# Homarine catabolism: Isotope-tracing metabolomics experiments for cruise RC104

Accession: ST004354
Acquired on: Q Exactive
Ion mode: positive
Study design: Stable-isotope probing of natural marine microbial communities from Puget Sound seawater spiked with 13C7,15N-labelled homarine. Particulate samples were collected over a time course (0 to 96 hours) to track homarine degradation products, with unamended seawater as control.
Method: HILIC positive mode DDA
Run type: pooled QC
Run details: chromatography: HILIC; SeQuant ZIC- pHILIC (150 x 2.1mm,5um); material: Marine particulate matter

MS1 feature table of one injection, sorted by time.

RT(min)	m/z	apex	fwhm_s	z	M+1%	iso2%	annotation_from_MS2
1.65	155.070	6.5e4	22	-	-	-
1.65	298.201	6.1e4	18	-	-	-
1.67	99.044	3.7e5	22	1	5	-
1.67	340.196	1.2e5	18	1	16	-
1.67	251.185	8.4e4	22	1	16	-
1.67	370.207	5.8e4	21	-	-	-
1.70	338.181	1.2e6	13	1	14	1
1.70	368.228	1.1e5	19	-	-	-
1.70	314.217	6.1e4	19	-	-	-
1.70	324.201	6.0e4	22	-	-	-
1.72	270.191	9.9e4	18	1	14	-	C11H24O6 [M+NH4]+
1.72	398.290	7.3e4	25	1	27	-
1.74	370.258	1.1e5	27	1	24	-	C20H36NO5+
1.74	229.107	5.5e4	24	-	-	-
1.77	99.092	1.2e5	24	-	-	-
1.77	209.138	7.4e4	22	-	-	-
1.82	156.138	1.2e5	25	-	-	-
1.82	193.143	6.8e4	18	-	-	-
1.84	267.144	1.7e5	16	1	12	-
1.87	284.170	3.3e5	16	1	11	3	C11H26NO7+
1.87	344.228	1.8e5	19	1	14	-	C14H30O8 [M+NH4]+
1.87	245.186	8.7e4	21	1	15	-	C12H25N2O3+
1.89	328.259	5.6e4	21	1	21	-
1.92	244.191	2.9e5	13	1	15	4	C13H26NO3+
1.92	226.180	2.5e5	13	1	14	-
1.92	215.175	1.6e5	21	1	14	-
1.92	289.248	1.2e5	16	1	21	-
1.92	198.185	1.1e5	34	1	12	-	C12H24NO+
1.92	117.055	5.4e4	22	-	-	-
1.94	300.201	2.7e5	19	1	12	-	C12H26O7 [M+NH4]+
1.94	172.133	1.1e5	32	1	10	-
1.94	283.175	8.1e4	17	-	-	-
1.94	342.227	5.6e4	32	1	17	-
1.97	109.101	6.0e4	34	-	-	-
1.97	218.211	5.4e4	29	1	14	-
2.04	239.149	3.9e5	18	1	11	-
2.04	256.175	3.0e5	18	1	11	-	C10H22O6 [M+NH4]+
2.07	100.076	4.8e5	29	1	6	-
2.07	302.196	1.1e5	18	1	18	-
2.09	231.170	1.0e5	19	1	12	-
2.09	230.175	5.3e4	15	-	-	-
2.12	117.102	2.7e5	20	1	5	-
2.12	216.159	1.1e5	15	1	12	-
2.12	212.164	5.7e4	15	-	-	-
2.14	115.095	1.5e5	22	-	-	-
2.14	566.427	7.1e4	28	1	37	-
2.16	195.123	1.1e7	16	1	9	1
2.16	212.149	2.8e6	16	1	8	1
2.16	240.180	3.4e5	16	1	11	-
2.16	133.086	3.0e5	14	1	6	-
2.16	177.112	1.8e5	16	1	9	-
2.16	89.060	1.5e5	20	-	-	-
2.16	453.343	1.5e5	25	1	27	-
2.18	130.086	1.8e5	23	1	7	-
2.21	340.259	2.7e5	19	1	18	-
2.23	356.191	1.1e5	10	1	14	-	C14H30NO9+
2.23	352.196	9.9e4	13	1	15	-
2.23	300.165	8.2e4	14	-	-	-	C11H26NO8+
2.28	114.092	2.6e6	22	-	-	-	C6H12NO+
2.28	151.087	7.4e4	23	-	-	-
2.33	97.076	4.0e5	22	1	5	-
2.33	316.212	7.9e4	9	-	-	-
2.33	344.243	7.6e4	9	1	20	-
2.33	198.149	7.6e4	8	-	-	-
2.36	292.175	1.3e5	7	1	11	-
2.36	229.107	5.6e4	9	-	-	-
2.36	137.071	5.4e4	22	-	-	-
2.38	227.175	1.4e6	12	1	12	-	C12H23N2O2+
2.38	370.170	2.0e5	6	1	15	-	C14H28NO10+
2.38	295.165	8.5e4	6	-	-	-
2.38	188.128	7.9e4	20	-	-	-
2.38	398.202	5.3e4	7	-	-	-
2.39	217.107	8.1e6	6	1	11	1
2.39	280.175	7.3e6	6	1	13	1
2.39	235.117	3.0e6	6	1	10	4	C10H19O6+
2.39	202.180	1.5e6	13	1	11	-	4-Hydroxy-1-(2-hydroxyethyl)-2,2,6,6-tetramethylpiperidine, C11H23NO2 [M+H]+
2.39	151.096	1.4e6	7	1	5	-
2.39	168.123	1.1e6	7	1	6	-
2.39	111.044	4.0e5	6	-	-	-
2.39	239.139	3.9e5	7	1	12	-	C12H19N2O3+
2.39	203.139	3.2e5	6	1	9	-
2.39	298.149	1.8e5	4	-	-	-
2.39	211.144	1.6e5	6	-	-	-
2.39	312.165	1.6e5	6	-	-	-
2.39	485.333	1.4e5	6	-	-	-
2.39	199.096	1.2e5	6	-	-	-
2.39	308.206	1.1e5	4	-	-	-
2.39	358.207	1.0e5	4	-	-	-
2.39	129.102	1.0e5	16	-	-	-
2.39	229.154	9.9e4	6	-	-	-
2.39	196.154	9.2e4	6	-	-	-
2.39	110.060	8.4e4	25	-	-	-
2.39	371.265	8.2e4	6	-	-	-
2.39	244.154	7.6e4	7	-	-	-
2.39	138.091	7.5e4	22	-	-	-
2.39	410.202	7.4e4	6	-	-	-
2.39	204.123	7.0e4	4	-	-	-
2.39	344.254	6.7e4	7	-	-	-
2.39	245.138	6.6e4	4	-	-	-
2.39	184.133	6.5e4	4	-	-	-
2.39	232.154	6.3e4	6	-	-	-
2.39	426.197	6.2e4	6	-	-	-
2.39	98.097	5.9e4	44	-	-	-
2.39	287.233	5.4e4	7	-	-	-
2.39	342.176	5.4e4	10	-	-	-
2.39	281.123	5.3e4	5	-	-	-
2.40	252.144	5.3e6	6	1	10	1	C10H22NO6+
2.40	173.081	3.2e6	6	1	8	-
2.40	284.170	2.2e6	5	1	11	-	C11H26NO7+
2.40	257.099	8.8e5	5	1	10	-
2.40	267.144	7.5e5	5	1	11	-	C11H23O7+
2.40	155.070	5.9e5	6	-	-	-
2.40	249.133	2.6e5	5	-	-	-	C11H21O6+
2.40	372.249	2.2e5	5	1	21	-
2.40	99.044	1.8e5	5	-	-	-
2.40	231.170	1.7e5	6	1	13	-
2.40	174.112	1.6e5	6	-	-	-
2.40	312.201	1.3e5	5	-	-	-
2.40	194.117	7.9e4	15	-	-	-
2.40	64.016	7.8e4	20	-	-	-
2.40	314.181	7.6e4	5	-	-	-
2.40	273.073	7.5e4	5	-	-	-
2.40	101.060	6.1e4	5	-	-	-
2.40	246.133	5.3e4	6	-	-	-
2.43	132.102	1.2e5	23	-	-	-
2.43	206.139	8.4e4	9	-	-	-	Dexpanthenol, C9H19NO4 [M+H]+
2.45	408.222	1.1e5	10	-	-	-
2.45	380.191	6.7e4	8	-	-	-
2.50	257.113	1.1e5	26	-	-	-	C11H17N2O5+
2.50	170.117	7.9e4	19	-	-	-
2.50	233.186	5.4e4	13	-	-	-
2.72	96.045	4.4e5	30	-	-	-
2.77	260.113	1.3e5	34	-	-	-	C11H18NO6+
2.87	123.055	1.4e5	30	1	7	-
3.04	97.040	1.1e5	31	-	-	-
3.54	259.147	1.9e5	32	1	13	5
3.66	170.117	7.8e4	32	1	10	-
3.73	188.128	6.4e4	34	1	12	-
3.78	121.040	5.5e5	29	1	6	-
3.78	139.050	4.8e5	28	1	7	-	C6H7N2O2+
3.78	252.109	3.3e5	35	1	12	2	Deoxyadenosine, C10H13N5O3 [M+H]+
3.78	93.045	6.0e4	45	-	-	-
3.85	136.062	1.1e5	37	1	9	-
3.90	145.097	6.1e4	25	-	-	-
3.93	116.071	1.0e5	25	1	6	-
3.95	189.123	5.5e4	44	1	12	-
4.00	150.112	6.3e5	45	-	-	-
4.02	124.039	9.7e5	28	1	6	1
4.12	118.123	7.3e4	29	1	8	-
4.24	128.954	1.7e5	156	-	-	-
4.49	154.053	6.7e4	27	-	-	-
4.64	209.103	2.0e5	28	-	-	-	C9H13N4O2+
4.64	254.161	1.4e5	31	1	13	-
4.64	192.077	6.2e4	31	-	-	-
4.74	115.087	9.2e4	28	1	4	-
4.86	132.102	8.6e4	32	1	6	-	C6H14NO2+
4.96	141.113	9.9e4	32	1	9	-	Methenamine, C6H12N4 [M+H]+
5.00	268.104	6.7e5	38	1	13	1
5.18	139.059	8.1e4	24	-	-	-
5.20	136.062	7.2e6	28	1	7	2	C5H6N5+
5.20	137.059	4.6e5	26	-	-	-
5.20	107.967	1.3e5	74	-	-	-
5.20	139.065	7.7e4	25	-	-	-
5.20	140.062	5.6e4	25	-	-	-
5.23	163.133	1.4e5	12	-	-	-
5.30	182.081	2.0e5	32	1	10	-	C9H12NO3+
5.30	259.165	6.1e4	48	1	16	-	C12H23N2O4+
5.54	114.066	1.6e5	25	-	-	-
5.80	100.076	9.7e4	13	-	-	-
5.87	138.065	5.8e4	9	-	-	-
5.91	154.053	2.8e5	25	-	-	-
5.91	199.111	9.6e4	17	-	-	-
5.93	154.044	6.0e4	52	-	-	-
6.04	64.016	1.3e5	43	-	-	-
6.06	190.102	6.6e4	27	-	-	-
6.06	199.111	5.4e4	9	-	-	-
6.08	119.061	9.8e4	22	-	-	-
6.12	94.066	4.1e5	26	1	8	-
6.12	196.108	3.0e5	22	1	14	-
6.12	139.052	2.9e5	27	1	17	25
6.12	142.062	2.9e5	25	-	-	-
6.12	174.022	2.2e5	25	1	10	-
6.12	160.037	5.8e4	20	-	-	-
6.15	138.055	4.9e7	26	1	8	-
6.15	146.075	4.1e7	26	1	0	-
6.15	145.072	1.1e7	26	-	-	-
6.15	145.078	6.1e6	27	-	-	-
6.15	144.069	2.4e6	27	-	-	-
6.15	144.075	1.6e6	27	-	-	-
6.15	143.065	9.0e5	26	-	-	-
6.15	204.128	2.8e5	23	-	-	-
6.15	101.083	2.7e5	25	-	-	-
6.15	143.072	2.6e5	25	-	-	-
6.15	163.133	1.4e5	51	-	-	-
6.15	203.125	8.3e4	20	-	-	-
6.15	125.074	8.3e4	26	-	-	-
6.15	100.079	7.5e4	23	-	-	-
6.15	141.073	7.0e4	14	-	-	-
6.15	96.045	6.0e4	29	-	-	-
6.17	138.475	6.8e4	16	-	-	-
6.17	137.636	6.7e4	16	-	-	-
6.17	142.068	6.5e4	19	-	-	-
6.17	145.620	5.9e4	22	-	-	-
6.23	339.264	1.6e5	381	-	-	-
6.25	84.058	5.3e4	7	-	-	-
6.27	100.076	1.1e5	26	1	8	-
6.34	90.092	3.3e5	22	1	6	-
6.34	81.045	5.4e4	247	-	-	-
6.36	61.040	7.7e5	15	1	1	-
6.36	120.081	3.8e5	30	1	10	-
6.36	234.077	1.5e5	327	-	-	-	C7H17NNaO4S+
6.36	121.072	7.5e4	14	-	-	-
6.41	166.086	6.5e5	32	1	10	-	C9H12NO2+
6.48	144.982	3.5e5	17	-	-	-
6.55	174.136	7.4e4	30	-	-	-
6.68	136.062	2.5e5	6	-	-	-
6.82	118.123	2.3e5	20	1	6	-
6.87	188.092	1.1e5	22	1	10	-
6.92	155.081	1.8e5	19	1	6	-	C7H11N2O2+
6.99	159.028	1.7e5	23	1	7	-
6.99	163.133	1.4e5	144	-	-	-
6.99	124.041	6.1e4	15	-	-	-
7.02	137.046	3.2e6	25	1	8	2
7.04	138.043	1.5e5	23	-	-	-
7.06	182.104	4.2e5	23	1	10	2
7.09	99.056	2.3e5	20	1	5	-
7.09	139.073	5.4e4	20	-	-	-
7.11	130.159	1.8e5	41	-	-	-
7.16	228.098	8.1e4	19	1	10	-
7.21	212.139	2.2e5	23	1	12	-
7.21	168.149	6.8e4	20	1	10	-
7.23	144.102	1.3e6	20	1	7	-	C7H14NO2+
7.30	128.954	1.6e5	84	-	-	-
7.33	132.102	1.2e6	26	-	-	-	C6H14NO2+
7.35	127.073	3.6e6	19	1	3	-
7.35	128.070	7.4e4	19	-	-	-
7.39	285.144	3.9e6	26	1	15	1	C13H21N2O5+
7.39	76.076	3.5e6	19	1	3	-
7.39	184.064	1.6e5	19	1	8	6	C5H14NO4S+
7.39	133.105	8.5e4	25	1	8	-
7.42	144.982	4.1e5	126	-	-	-
7.46	124.041	1.0e5	16	-	-	-
7.48	157.097	8.4e5	19	1	7	-
7.48	112.051	5.5e5	37	1	5	2
7.52	162.112	6.4e4	29	1	9	-
7.55	160.097	9.4e4	20	1	10	-
7.57	118.065	3.4e5	7	-	-	-
7.57	152.071	2.6e5	20	-	-	-
7.59	106.087	1.6e5	30	-	-	-
7.64	118.065	3.1e5	7	-	-	-
7.70	95.061	9.0e4	124	-	-	-
7.73	179.005	6.3e4	20	-	-	-
7.81	174.112	8.9e4	30	-	-	-	C8H16NO3+
7.81	118.109	6.2e4	6	-	-	-
7.81	231.028	5.6e4	17	-	-	-
7.83	86.097	1.3e5	41	-	-	-
7.83	70.066	1.1e5	75	-	-	-
7.83	118.154	1.0e5	8	-	-	-
7.83	105.043	7.6e4	63	-	-	-
7.85	118.063	1.4e5	19	-	-	-
7.85	118.019	1.1e5	9	-	-	-
7.85	89.108	8.5e4	130	-	-	-
7.85	117.967	7.9e4	7	-	-	-
7.85	118.111	7.5e4	7	-	-	-
7.87	194.084	1.9e5	85	-	-	-
7.87	64.016	1.3e5	51	-	-	-
7.87	117.756	7.2e4	9	-	-	-
7.87	94.546	7.2e4	16	-	-	-
7.87	170.970	6.7e4	23	-	-	-
7.87	235.165	5.3e4	12	-	-	-
7.89	118.086	1.3e8	18	1	6	-
7.89	119.083	8.4e5	17	1	8	-
7.89	190.107	1.9e5	154	-	-	-	C8H16NO4+
7.89	150.058	1.8e5	20	-	-	-	Methionine, C5H11NO2S [M+H]+
7.89	118.418	1.1e5	7	-	-	-
7.91	176.139	5.1e5	17	1	9	-
7.91	141.066	5.1e5	18	1	7	-
7.91	204.123	3.4e5	16	1	12	-	C9H18NO4+
7.91	117.755	2.2e5	11	-	-	-
7.91	118.419	2.1e5	12	-	-	-
7.91	213.098	1.3e5	235	-	-	-
7.91	242.150	1.0e5	22	-	-	-
7.91	183.076	5.7e4	21	-	-	-
7.91	124.100	5.5e4	14	-	-	-
7.93	62.061	2.5e5	129	-	-	-
7.93	61.040	9.9e4	20	-	-	-
7.93	118.018	6.5e4	19	-	-	-
7.95	178.130	7.9e4	18	-	-	-
7.97	87.092	6.0e5	252	-	-	-
7.97	133.072	3.0e5	16	-	-	-
7.97	155.054	2.2e5	15	-	-	-
7.97	124.041	2.1e5	34	-	-	-
7.97	152.057	1.8e5	13	-	-	-
7.97	118.111	8.4e4	7	-	-	-
8.02	268.104	7.8e4	19	-	-	-
8.07	117.756	5.4e4	6	-	-	-
8.09	152.057	1.6e5	10	1	12	-
8.11	198.076	1.2e6	17	1	9	-	C9H12NO4+
8.16	137.046	2.3e5	19	-	-	-
8.18	269.088	6.9e4	19	1	18	-
8.18	120.972	5.5e4	37	-	-	-
8.25	160.097	3.4e5	21	1	8	-
8.25	218.139	9.2e4	19	-	-	-	C10H20NO4+
8.34	194.084	1.6e5	98	-	-	-
8.37	82.014	5.4e4	16	-	-	-
8.39	122.006	1.1e5	42	-	-	-
8.41	138.055	1.2e7	18	1	8	-
8.41	94.066	9.4e4	28	-	-	-
8.44	139.052	5.5e4	15	-	-	-
8.46	181.031	1.2e5	38	-	-	-
8.48	180.044	1.0e5	131	-	-	-
8.51	347.145	8.5e5	20	1	16	2
8.51	301.139	2.4e5	20	1	15	-	C13H21N2O6+
8.55	139.050	2.6e5	21	-	-	-
8.55	174.112	1.0e5	27	1	9	18
8.60	112.051	1.6e5	21	-	-	-
8.60	175.108	1.6e5	22	1	11	-	C7H15N2O3+
8.60	181.121	7.9e4	21	-	-	-
8.60	180.124	7.1e4	21	-	-	-
8.62	178.107	2.2e6	23	1	8	1	C7H16NO4+
8.62	244.093	1.0e5	19	-	-	-
8.67	143.081	9.3e6	17	1	7	-
8.67	148.097	1.1e6	31	1	6	-	C6H14NO3+
8.67	97.076	4.9e5	18	1	6	-
8.67	144.078	7.1e4	10	-	-	-
8.67	128.071	6.9e4	25	-	-	-
8.67	283.906	5.3e4	46	-	-	-
8.69	82.014	5.8e4	7	-	-	-
8.71	225.982	2.3e5	50	1	11	-
8.76	221.084	5.4e4	16	-	-	-
8.76	105.074	5.4e4	120	-	-	-
8.78	162.112	1.5e6	19	1	7	1	C7H16NO3+
8.80	227.980	2.5e5	50	-	-	-
8.85	158.154	2.3e5	39	-	-	-
8.85	153.054	6.0e4	17	1	16	-
8.87	152.057	2.2e6	17	1	6	-	C5H6N5O+
8.87	168.069	1.6e5	16	1	8	7
8.87	123.028	1.4e5	8	-	-	-
8.87	144.102	1.3e5	18	1	8	-
8.87	197.114	8.6e4	16	1	8	-
8.89	236.149	2.1e6	19	1	12	1
8.89	146.117	3.2e5	17	1	7	-
8.91	82.014	6.6e4	11	-	-	-
8.96	121.032	5.1e6	18	1	4	4	C4H9O2S+
9.01	165.058	1.5e5	15	-	-	-
9.03	180.102	3.4e5	16	1	9	-	C10H14NO2+
9.03	189.123	1.7e5	19	1	9	-	C8H17N2O3+
9.03	129.102	1.0e5	18	1	8	-	C6H13N2O+
9.05	160.097	9.1e5	18	1	7	-	C7H14NO3+
9.05	166.086	1.1e5	16	1	12	-
9.12	171.049	9.0e4	55	-	-	-
9.18	82.014	7.8e4	10	-	-	-
9.18	130.086	7.6e4	40	-	-	-	C6H12NO2+
9.23	118.086	1.8e6	6	1	5	-
9.23	139.018	6.4e5	134	-	-	-
9.23	138.055	4.9e5	6	-	-	-
9.23	146.075	2.2e5	4	-	-	-
9.23	168.044	5.9e4	117	-	-	-
9.25	124.041	4.5e5	99	1	6	-
9.28	173.047	8.6e4	56	-	-	-
9.28	82.014	7.7e4	5	-	-	-
9.30	141.051	7.6e5	101	-	-	-
9.30	146.081	1.5e5	20	1	6	-
9.30	161.092	5.4e4	26	-	-	-
9.35	155.081	4.0e6	17	1	8	-
9.39	82.014	9.2e4	10	-	-	-
9.41	143.048	1.1e5	96	-	-	-
9.41	142.052	1.0e5	99	-	-	-
9.46	146.117	2.4e5	17	1	7	-	C7H16NO2+
9.51	158.117	1.1e5	28	1	12	-	C8H16NO2+
9.53	116.071	6.2e6	18	1	0	-
9.53	70.066	4.8e5	21	1	4	-
9.53	117.074	3.5e5	18	1	3	-
9.53	82.014	7.5e4	6	-	-	-
9.53	194.118	6.8e4	240	-	-	-
9.55	106.087	5.9e5	21	1	4	-
9.67	198.089	8.2e4	15	-	-	-
9.72	144.102	1.3e6	16	1	7	-
9.72	152.071	1.3e5	18	1	8	-
9.76	134.081	3.4e5	57	-	-	-
9.81	246.097	9.2e4	48	-	-	-	C10H16NO6+
9.83	142.086	1.4e5	18	1	7	-
9.85	174.149	7.4e4	16	-	-	-
9.90	155.010	1.3e5	47	-	-	-
9.90	755.019	5.3e4	38	-	-	-
9.92	143.081	1.0e6	18	1	7	1
9.92	166.086	2.7e5	16	1	9	-
9.92	145.061	9.0e4	47	-	-	-
9.92	98.985	6.7e4	46	-	-	-
9.94	132.102	1.9e7	17	1	7	-
9.99	133.099	7.7e4	16	-	-	-
10.01	160.097	4.5e5	18	1	8	-	C7H14NO3+
10.01	759.013	5.5e4	39	-	-	-
10.07	148.043	1.2e5	14	-	-	-
10.07	137.051	1.2e5	10	-	-	-
10.11	757.016	7.1e4	41	-	-	-
10.16	64.016	6.3e4	188	-	-	-
10.18	182.081	1.2e5	37	-	-	-
10.18	135.453	1.1e5	10	-	-	-
10.18	213.098	9.5e4	9	-	-	-
